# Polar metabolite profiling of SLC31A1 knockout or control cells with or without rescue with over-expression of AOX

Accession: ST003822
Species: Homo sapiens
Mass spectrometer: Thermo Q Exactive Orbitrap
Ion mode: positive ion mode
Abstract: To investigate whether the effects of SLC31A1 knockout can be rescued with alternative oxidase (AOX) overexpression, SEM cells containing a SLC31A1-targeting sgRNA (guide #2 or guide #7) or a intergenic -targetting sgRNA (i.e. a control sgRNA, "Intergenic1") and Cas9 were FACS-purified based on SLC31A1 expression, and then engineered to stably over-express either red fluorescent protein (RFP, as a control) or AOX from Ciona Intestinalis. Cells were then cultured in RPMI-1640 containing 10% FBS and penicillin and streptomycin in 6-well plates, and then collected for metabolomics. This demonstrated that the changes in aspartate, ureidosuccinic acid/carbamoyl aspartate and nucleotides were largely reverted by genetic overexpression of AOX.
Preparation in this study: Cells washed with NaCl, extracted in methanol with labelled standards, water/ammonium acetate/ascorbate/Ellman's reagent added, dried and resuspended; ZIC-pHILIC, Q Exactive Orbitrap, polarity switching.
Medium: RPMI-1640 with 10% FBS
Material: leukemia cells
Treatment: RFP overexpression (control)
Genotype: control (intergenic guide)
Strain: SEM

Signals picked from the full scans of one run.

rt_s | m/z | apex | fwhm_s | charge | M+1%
347 | 185.092 | 5.3e5 | 56 | - | -
348 | 83.060 | 1.2e6 | 150 | 1 | 5
360 | 156.072 | 7.6e6 | 10 | - | -
362 | 102.055 | 5.8e6 | 19 | 1 | 4
362 | 120.066 | 4.8e6 | 40 | 1 | 4
362 | 203.103 | 8.6e5 | 24 | - | -
363 | 188.071 | 2.0e6 | 24 | 1 | 12
363 | 205.097 | 1.6e6 | 24 | 1 | 11
366 | 150.058 | 4.8e6 | 18 | 1 | 7
367 | 138.049 | 3.0e6 | 24 | - | -
367 | 133.032 | 2.0e6 | 24 | 1 | 6
367 | 158.068 | 4.3e5 | 24 | - | -
369 | 156.072 | 9.5e6 | 13 | - | -
369 | 155.069 | 4.5e5 | 22 | - | -
376 | 102.055 | 6.0e6 | 28 | - | -
376 | 168.011 | 4.2e5 | 86 | 1 | 10
378 | 351.009 | 5.8e5 | 79 | - | -
391 | 134.081 | 1.3e6 | 14 | 1 | 5
391 | 166.107 | 5.1e5 | 17 | 1 | 8
399 | 132.102 | 1.1e6 | 17 | - | -
402 | 158.154 | 7.5e5 | 24 | 1 | 10
405 | 203.139 | 4.1e5 | 18 | 1 | 9
406 | 120.066 | 4.3e6 | 22 | - | -
409 | 118.086 | 2.7e6 | 9 | - | -
411 | 116.071 | 4.2e6 | 4 | - | -
412 | 814.928 | 1.7e6 | 22 | 1 | 34
412 | 418.960 | 1.7e6 | 28 | 1 | 16
412 | 88.112 | 7.4e5 | 12 | 1 | 5
414 | 165.051 | 6.0e5 | 27 | - | -
415 | 117.074 | 2.2e6 | 6 | - | -
415 | 230.186 | 8.3e5 | 9 | 1 | 12
417 | 222.097 | 3.8e6 | 21 | 1 | 8
417 | 257.077 | 7.4e5 | 10 | 1 | 13
417 | 367.004 | 6.6e5 | 7 | 1 | 15
417 | 130.050 | 4.4e5 | 13 | - | -
418 | 118.086 | 4.4e6 | 12 | 1 | 5
418 | 124.100 | 3.2e6 | 13 | - | -
418 | 139.050 | 2.0e6 | 16 | 1 | 7
418 | 202.071 | 1.8e6 | 22 | 1 | 9
418 | 170.092 | 1.3e6 | 43 | 1 | 8
